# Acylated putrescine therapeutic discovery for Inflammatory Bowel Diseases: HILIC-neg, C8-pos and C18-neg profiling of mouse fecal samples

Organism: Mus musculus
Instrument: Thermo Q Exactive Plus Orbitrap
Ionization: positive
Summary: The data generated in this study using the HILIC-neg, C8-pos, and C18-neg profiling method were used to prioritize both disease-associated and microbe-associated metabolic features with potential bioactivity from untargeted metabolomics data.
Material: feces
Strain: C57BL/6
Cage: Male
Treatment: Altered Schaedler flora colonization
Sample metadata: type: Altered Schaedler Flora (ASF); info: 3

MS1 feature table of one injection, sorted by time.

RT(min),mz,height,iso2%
6.52,725.684,2.6e5,-
6.52,891.648,2.1e5,-
6.52,682.653,1.0e6,-
6.52,753.063,5.8e5,-
6.52,706.397,2.4e5,-
6.53,615.454,5.1e5,-
6.53,413.377,4.9e5,-
6.53,443.388,3.1e5,-
6.53,431.388,1.2e6,-
6.54,448.415,5.2e5,-
6.54,724.682,5.0e5,-
6.54,444.384,4.7e5,-
6.54,630.129,4.5e5,-
6.54,668.811,2.4e5,-
6.54,654.470,2.3e5,-
6.54,295.299,5.6e5,-
6.54,683.152,3.2e5,-
6.55,546.400,3.2e5,-
6.55,435.325,3.1e5,-
6.55,712.413,2.8e5,-
6.55,477.316,2.1e5,-
6.55,406.379,4.7e5,-
6.55,653.800,2.9e5,-
6.55,471.299,2.9e5,-
6.55,571.093,2.7e5,-
6.55,973.758,2.1e5,-
6.56,426.306,3.2e5,-
6.56,767.636,2.2e5,-
6.56,600.778,3.4e5,-
6.56,827.636,2.4e5,-
6.56,428.351,5.6e5,-
6.56,625.119,2.1e5,-
6.57,971.751,8.2e5,-
6.57,668.476,2.8e5,-
6.57,722.519,2.5e5,-
6.57,639.460,4.0e5,-
6.57,623.417,2.2e5,-
6.58,722.854,2.7e5,-
6.59,922.746,6.0e5,-
6.59,798.494,5.8e5,17
6.59,600.445,3.8e5,-
6.59,639.125,3.5e5,-
6.59,585.768,2.9e5,-
6.59,639.794,2.7e5,-
6.59,570.438,2.7e5,-
6.59,539.314,2.2e5,-
6.59,323.294,2.1e5,-
6.59,599.445,2.1e5,-
6.60,601.386,5.4e5,11
6.60,847.622,2.0e5,-
6.60,737.193,2.3e5,-
6.60,778.631,3.1e5,-
6.60,571.426,2.8e5,-
6.60,707.843,2.7e5,-
6.60,340.321,2.2e5,-
6.61,397.382,1.2e6,-
6.61,477.368,3.7e5,-
6.61,421.321,3.4e5,-
6.62,351.323,1.0e6,-
6.62,433.307,5.5e5,-
6.62,432.299,3.2e5,-
6.62,624.784,2.5e5,-
6.62,934.746,2.2e5,-
6.62,396.370,2.1e5,-
6.62,410.317,9.3e5,-
6.62,450.357,9.0e5,-
6.62,609.774,2.2e5,-
6.62,628.194,2.1e5,-
6.63,411.325,1.1e6,-
6.63,693.168,3.5e5,-
6.63,708.178,2.8e5,-
6.63,429.356,2.1e5,-
6.63,449.281,3.9e5,-
6.64,395.367,6.8e5,-
6.64,409.311,4.1e5,-
6.64,613.386,2.9e5,-
6.64,693.837,2.0e5,-
6.64,595.099,2.4e5,-
6.64,610.109,2.4e5,-
6.64,825.609,2.1e5,-
6.65,678.493,3.9e5,-
6.65,457.271,2.8e5,-
6.65,810.494,2.7e5,-
6.65,556.417,2.8e5,-
6.65,804.097,2.4e5,-
6.66,580.759,2.3e5,-
6.67,782.586,2.8e5,-
6.67,541.742,2.0e5,-
6.67,429.372,1.1e6,-
6.67,584.421,2.5e5,-
6.68,663.818,3.7e5,-
6.68,425.338,4.6e5,-
6.68,527.067,3.7e5,-
6.68,585.430,3.7e5,-
6.68,649.810,2.3e5,-
6.68,781.583,6.2e5,-
6.68,451.354,4.5e5,-
6.68,803.595,2.2e5,-
6.69,649.142,3.4e5,-
6.70,381.333,2.1e5,-
6.70,350.341,9.6e5,-
6.70,687.823,2.1e5,-
6.71,634.467,3.6e5,-
6.73,673.482,2.2e5,-
6.73,619.791,3.7e5,-
6.73,756.876,2.2e5,-
6.74,393.315,1.2e6,5
6.74,580.434,7.1e5,-
6.75,591.417,4.5e5,18
6.75,538.387,2.0e5,-
6.76,450.430,1.0e6,-
6.76,598.432,3.9e5,-
6.76,605.784,2.3e5,-
6.76,561.159,2.3e5,-
6.76,673.148,2.0e5,-
6.77,605.116,3.4e5,-
6.77,643.797,2.9e5,-
6.77,658.472,2.3e5,-
6.77,741.866,2.3e5,-
6.77,582.473,6.6e5,-
6.77,620.456,2.7e5,-
6.77,591.109,2.1e5,-
6.78,727.191,2.7e5,-
6.78,742.201,2.4e5,-
6.78,658.807,2.4e5,-
6.78,549.902,2.0e5,-
6.80,629.122,2.6e5,-
6.80,644.132,2.4e5,-
6.81,624.445,6.4e5,16
6.81,575.765,4.2e5,-
6.81,1053.123,3.2e5,-
6.81,590.441,3.2e5,-
6.81,855.132,2.8e5,-
6.81,936.762,7.1e5,24
6.81,697.840,4.0e5,-
6.81,712.515,3.3e5,-
6.81,606.449,2.1e5,-
6.81,549.410,2.1e5,-
6.81,876.643,2.0e5,-
6.82,608.488,5.9e5,-
6.82,447.323,3.6e5,-
6.82,854.630,2.5e5,-
6.82,639.439,2.1e5,-
6.82,539.146,2.0e5,-
6.82,653.453,1.0e6,-
6.82,567.420,7.7e5,-
6.82,585.431,5.4e5,-
6.82,661.398,5.2e5,-
6.82,667.415,5.0e5,21
6.82,614.447,3.0e5,-
6.83,424.333,8.7e5,-
6.83,442.368,2.9e5,-
6.83,352.357,2.7e5,-
6.83,729.386,2.7e5,-
6.83,561.425,2.7e5,-
6.83,423.325,7.2e5,-
6.83,683.164,4.2e5,-
6.83,576.099,3.5e5,-
6.83,698.509,2.6e5,-
6.84,455.313,2.4e5,-
6.84,662.401,2.1e5,-
6.84,433.331,6.3e5,-
6.84,832.617,2.8e5,-
6.84,657.432,2.8e5,-
6.84,629.456,2.3e5,-
6.85,608.689,2.1e5,-
6.85,599.772,2.3e5,-
6.86,669.158,2.9e5,-
6.86,546.415,5.1e5,-
6.87,668.489,4.4e5,-
6.87,561.090,3.3e5,-
6.87,810.604,7.4e5,-
6.88,653.814,5.5e5,-
6.88,546.749,5.2e5,-
6.88,413.378,3.8e5,-
6.88,597.683,2.1e5,-
6.88,453.370,6.9e5,-
6.88,668.823,4.8e5,-
6.88,423.344,2.9e5,-
6.88,761.883,2.2e5,-
6.89,586.676,2.4e5,-
6.89,399.347,2.1e5,-
6.89,654.148,5.0e5,-
6.90,639.139,5.4e5,-
6.91,775.889,2.2e5,-
6.91,639.807,3.5e5,-
6.91,575.419,2.0e5,-
6.92,599.447,8.2e5,11
6.92,439.354,2.4e5,-
6.93,639.473,5.3e5,-
6.93,564.663,2.8e5,-
6.93,746.538,2.7e5,-
6.93,761.214,2.4e5,-
6.94,624.464,5.1e5,-
6.94,731.863,3.3e5,-
6.94,575.670,2.2e5,-
6.94,663.145,2.0e5,-
6.94,449.154,3.8e5,-
6.94,732.532,2.6e5,-
6.94,648.804,2.2e5,-
